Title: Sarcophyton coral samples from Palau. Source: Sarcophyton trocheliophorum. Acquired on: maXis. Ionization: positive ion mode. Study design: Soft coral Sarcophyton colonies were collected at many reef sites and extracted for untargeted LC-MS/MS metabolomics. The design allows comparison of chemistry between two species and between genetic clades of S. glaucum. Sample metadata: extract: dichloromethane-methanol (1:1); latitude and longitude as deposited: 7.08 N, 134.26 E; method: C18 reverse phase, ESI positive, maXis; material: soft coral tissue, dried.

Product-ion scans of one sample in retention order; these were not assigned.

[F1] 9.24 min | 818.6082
146.959=28%; 184.055=28%; 613.556=16%; 635.536=30%; 636.539=15%; 759.533=100%; 760.538=54%; 798.587=11%; 816.600=54%; 818.608=79%

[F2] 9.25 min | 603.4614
169.081=40%; 171.097=29%; 195.099=53%; 197.079=86%; 213.111=94%; 253.144=28%; 279.162=80%; 297.174=79%; 311.190=50%; 329.200=100%

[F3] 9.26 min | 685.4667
297.172=1%; 329.201=2%; 369.195=22%; 370.199=5%; 387.207=3%; 429.219=11%; 430.222=3%; 625.445=6%; 626.448=2%; 685.466=100%

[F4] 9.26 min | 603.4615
169.081=49%; 171.098=38%; 195.099=49%; 197.078=83%; 213.110=96%; 253.145=36%; 279.161=94%; 297.173=90%; 311.190=50%; 329.201=100%

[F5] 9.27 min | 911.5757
104.080=1%; 313.262=1%; 314.269=1%; 655.331=2%; 656.330=1%; 659.362=7%; 660.366=2%; 749.519=1%; 911.576=100%

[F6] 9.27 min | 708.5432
325.197=17%; 333.196=13%; 339.187=13%; 347.213=16%; 355.181=100%; 356.181=17%; 705.491=23%; 706.483=19%; 706.606=15%; 708.535=25%

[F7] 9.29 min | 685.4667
329.202=1%; 369.196=19%; 370.200=5%; 387.207=2%; 429.219=8%; 430.223=2%; 625.445=5%; 626.447=3%; 682.598=1%; 685.467=100%

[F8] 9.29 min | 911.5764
104.081=4%; 184.053=4%; 471.233=2%; 510.387=2%; 518.346=3%; 655.324=3%; 659.363=6%; 660.365=3%; 685.466=2%; 911.576=100%

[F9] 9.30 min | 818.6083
146.959=27%; 184.054=26%; 613.555=14%; 635.537=30%; 636.542=18%; 759.531=100%; 760.537=49%; 761.538=13%; 816.599=40%; 818.609=75%

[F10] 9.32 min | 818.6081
146.959=22%; 184.055=24%; 613.555=15%; 635.538=28%; 636.541=15%; 759.533=100%; 760.537=56%; 815.573=16%; 816.597=47%; 818.607=75%

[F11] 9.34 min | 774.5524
184.055=14%; 185.058=1%; 262.240=1%; 346.265=1%; 347.266=1%; 612.498=2%; 613.510=1%; 771.513=1%; 772.623=1%; 774.553=100%

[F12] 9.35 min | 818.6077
146.960=30%; 184.055=28%; 613.555=14%; 635.538=33%; 636.544=16%; 759.533=100%; 760.535=51%; 815.565=14%; 816.602=39%; 818.608=68%

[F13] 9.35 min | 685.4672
369.196=14%; 370.200=4%; 429.220=28%; 430.220=8%; 431.225=2%; 625.443=5%; 626.443=2%; 682.598=7%; 683.607=4%; 685.466=100%

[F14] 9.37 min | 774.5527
184.055=29%; 185.058=2%; 262.238=1%; 346.264=2%; 494.305=1%; 500.483=1%; 518.488=2%; 612.497=2%; 772.625=2%; 774.552=100%

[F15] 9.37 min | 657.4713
327.218=11%; 341.200=86%; 342.204=19%; 514.497=16%; 532.505=17%; 597.448=100%; 598.453=42%; 654.565=21%; 655.456=11%; 657.471=32%

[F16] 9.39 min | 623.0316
331.944=11%; 393.964=18%; 413.970=11%; 415.968=11%; 455.983=19%; 475.989=19%; 477.985=36%; 540.004=90%; 558.015=30%; 623.032=100%

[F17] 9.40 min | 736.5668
133.078=9%; 182.038=27%; 184.055=28%; 203.159=10%; 307.289=14%; 361.265=100%; 362.268=27%; 376.290=22%; 432.316=18%; 613.554=9%

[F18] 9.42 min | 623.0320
393.964=17%; 413.971=10%; 415.965=9%; 455.981=13%; 475.990=15%; 477.986=30%; 540.004=78%; 541.006=9%; 558.014=26%; 623.031=100%

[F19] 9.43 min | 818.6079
146.960=28%; 184.054=20%; 613.557=16%; 635.537=30%; 636.542=12%; 757.517=11%; 759.534=100%; 760.536=51%; 816.600=31%; 818.609=71%

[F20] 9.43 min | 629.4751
325.202=3%; 341.201=10%; 343.215=11%; 357.197=3%; 373.228=33%; 374.234=6%; 626.431=4%; 626.533=4%; 627.442=27%; 629.474=100%

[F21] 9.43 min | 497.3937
181.033=3%; 184.057=2%; 253.029=6%; 309.091=4%; 310.099=2%; 365.156=3%; 366.170=3%; 494.562=2%; 495.562=2%; 497.393=100%

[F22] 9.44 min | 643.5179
262.240=73%; 263.243=13%; 264.255=7%; 280.251=29%; 500.480=100%; 501.483=37%; 502.489=13%; 518.490=99%; 519.493=39%; 520.502=12%

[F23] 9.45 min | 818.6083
146.960=31%; 184.054=28%; 613.556=16%; 635.540=31%; 636.541=15%; 759.533=100%; 760.536=51%; 815.571=17%; 816.599=33%; 818.608=74%

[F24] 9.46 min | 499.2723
109.038=5%; 137.037=4%; 181.029=16%; 184.870=6%; 195.079=6%; 485.348=8%; 497.285=7%; 497.349=5%; 497.395=42%; 499.270=100%

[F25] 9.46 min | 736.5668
182.039=39%; 184.054=26%; 203.162=16%; 307.288=16%; 361.266=100%; 362.269=30%; 376.289=20%; 432.319=14%; 613.552=12%; 734.545=11%

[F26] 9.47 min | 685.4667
213.112=1%; 369.195=20%; 370.200=5%; 387.208=3%; 429.219=19%; 430.223=4%; 625.446=6%; 626.446=2%; 682.600=1%; 685.466=100%

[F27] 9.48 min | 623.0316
393.964=16%; 413.970=11%; 415.967=10%; 455.982=16%; 475.990=18%; 477.985=27%; 540.004=78%; 541.008=9%; 558.014=25%; 623.032=100%

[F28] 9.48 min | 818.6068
146.960=25%; 184.054=23%; 613.555=11%; 635.537=28%; 636.544=13%; 759.532=100%; 760.536=50%; 761.538=13%; 816.600=29%; 818.607=64%

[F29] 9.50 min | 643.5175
262.240=72%; 263.243=16%; 280.251=28%; 355.216=18%; 500.479=93%; 501.483=39%; 518.490=100%; 519.492=37%; 520.502=14%; 583.432=21%

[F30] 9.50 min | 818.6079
146.959=31%; 184.055=24%; 613.559=13%; 635.538=39%; 636.543=15%; 759.532=100%; 760.536=54%; 761.540=11%; 816.598=27%; 818.608=72%

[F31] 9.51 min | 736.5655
182.039=30%; 184.054=14%; 203.163=12%; 307.287=10%; 361.265=100%; 362.267=26%; 376.289=31%; 377.292=8%; 432.319=16%; 613.550=8%

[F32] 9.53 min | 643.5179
262.239=67%; 263.241=12%; 280.251=27%; 355.215=9%; 500.479=97%; 501.483=37%; 502.490=15%; 518.491=100%; 519.494=39%; 520.503=16%

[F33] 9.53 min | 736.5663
133.077=10%; 182.038=32%; 184.053=13%; 203.162=9%; 307.288=12%; 361.266=100%; 362.267=30%; 376.290=21%; 432.319=15%; 613.552=11%

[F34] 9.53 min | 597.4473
339.185=8%; 340.186=2%; 341.199=17%; 342.203=3%; 343.215=6%; 579.437=3%; 594.421=5%; 595.309=2%; 595.431=34%; 597.447=100%

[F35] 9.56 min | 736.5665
119.062=9%; 182.039=32%; 184.054=17%; 203.161=12%; 307.290=12%; 361.266=100%; 362.269=31%; 376.292=30%; 432.319=15%; 613.555=8%

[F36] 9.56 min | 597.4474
295.188=3%; 325.205=3%; 338.173=3%; 339.182=13%; 341.200=21%; 342.202=3%; 343.216=11%; 594.418=33%; 595.432=47%; 597.447=100%

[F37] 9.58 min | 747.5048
124.975=2%; 184.054=100%; 185.057=8%; 313.264=2%; 491.258=7%; 497.305=18%; 498.310=5%; 744.591=4%; 745.595=3%; 747.505=96%

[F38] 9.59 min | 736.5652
133.077=10%; 182.039=37%; 184.054=21%; 203.162=16%; 307.289=11%; 361.265=100%; 362.267=25%; 376.292=24%; 432.320=16%; 613.553=9%

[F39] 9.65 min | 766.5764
146.959=16%; 184.054=100%; 321.305=28%; 447.283=10%; 561.522=13%; 707.502=44%; 708.505=18%; 709.522=13%; 764.564=43%; 766.573=31%

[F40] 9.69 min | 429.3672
137.072=7%; 149.074=13%; 163.091=15%; 165.070=100%; 166.074=9%; 175.091=8%; 177.072=17%; 191.088=15%; 205.105=15%; 429.364=13%

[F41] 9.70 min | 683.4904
151.054=13%; 163.054=21%; 165.072=23%; 203.089=18%; 228.142=14%; 283.159=16%; 301.169=28%; 333.196=100%; 334.200=23%; 368.247=14%

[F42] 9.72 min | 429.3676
137.072=8%; 149.076=8%; 163.092=22%; 165.070=100%; 177.071=16%; 191.089=15%; 205.104=21%; 367.179=20%; 427.206=17%; 429.366=11%

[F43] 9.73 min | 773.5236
184.054=100%; 185.057=10%; 223.047=4%; 355.060=9%; 359.021=4%; 371.094=4%; 497.306=4%; 770.608=7%; 771.625=12%; 773.529=27%

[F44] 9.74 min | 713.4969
355.179=14%; 356.183=4%; 369.196=15%; 370.197=5%; 429.220=11%; 430.227=3%; 653.480=5%; 711.532=4%; 711.636=3%; 713.498=100%

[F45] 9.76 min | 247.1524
107.035=8%; 124.062=100%; 148.064=23%; 165.094=18%; 194.850=8%

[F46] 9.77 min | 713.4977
349.190=6%; 355.178=8%; 369.195=21%; 370.199=6%; 429.219=12%; 710.525=5%; 710.622=5%; 711.537=21%; 711.635=5%; 713.498=100%

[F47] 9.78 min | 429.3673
149.073=20%; 163.093=13%; 165.071=100%; 166.076=17%; 177.072=17%; 191.087=21%; 205.105=26%; 367.179=31%; 427.206=29%; 427.297=12%

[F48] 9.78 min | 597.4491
323.186=10%; 325.205=43%; 326.209=11%; 339.182=21%; 341.198=43%; 343.216=27%; 497.394=10%; 594.420=20%; 595.431=69%; 597.447=100%

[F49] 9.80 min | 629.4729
357.200=7%; 371.211=33%; 372.216=8%; 373.228=86%; 374.228=24%; 626.443=16%; 626.535=30%; 627.455=41%; 627.533=12%; 629.475=100%

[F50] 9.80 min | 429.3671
149.075=9%; 163.091=20%; 165.070=100%; 166.073=13%; 177.071=20%; 191.089=13%; 205.105=19%; 367.179=20%; 427.207=16%; 429.365=14%

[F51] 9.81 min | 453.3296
95.022=2%; 123.054=2%; 133.079=2%; 186.772=2%; 187.018=100%; 188.021=13%; 205.029=4%; 450.359=2%; 451.233=3%; 453.327=19%

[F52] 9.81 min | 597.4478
301.168=6%; 323.189=4%; 338.170=6%; 339.182=11%; 341.199=29%; 342.204=7%; 343.216=12%; 594.421=62%; 595.431=58%; 597.447=100%

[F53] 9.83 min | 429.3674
149.074=11%; 163.091=15%; 165.070=100%; 166.073=9%; 167.049=6%; 177.072=16%; 191.088=16%; 205.105=18%; 219.121=8%; 429.367=13%

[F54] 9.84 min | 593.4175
325.208=2%; 337.169=21%; 338.171=6%; 339.183=4%; 341.200=8%; 355.178=2%; 590.406=3%; 590.442=2%; 591.428=4%; 593.418=100%

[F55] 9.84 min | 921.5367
305.969=13%; 625.222=100%; 626.225=38%; 627.219=38%; 643.230=40%; 644.233=18%; 645.231=13%; 903.526=15%; 918.539=12%; 921.532=11%

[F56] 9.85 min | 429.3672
149.074=12%; 163.091=22%; 165.070=100%; 166.074=12%; 167.050=6%; 177.071=16%; 191.088=19%; 205.104=15%; 219.122=10%; 429.367=14%

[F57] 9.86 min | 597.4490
325.206=5%; 339.183=22%; 340.185=8%; 341.199=40%; 342.207=6%; 343.218=12%; 359.288=5%; 594.428=6%; 595.433=57%; 597.445=100%

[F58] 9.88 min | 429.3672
149.073=13%; 163.090=18%; 165.070=100%; 166.074=12%; 177.071=16%; 191.089=20%; 205.105=17%; 219.122=8%; 367.179=6%; 429.368=11%

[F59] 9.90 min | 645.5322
262.239=50%; 264.255=75%; 280.251=44%; 500.479=73%; 502.496=98%; 503.499=33%; 518.489=66%; 519.494=26%; 520.505=100%; 521.511=33%

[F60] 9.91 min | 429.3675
149.073=11%; 163.090=17%; 165.070=100%; 166.075=18%; 177.071=20%; 191.089=15%; 205.104=16%; 219.121=12%; 367.180=9%; 429.367=10%
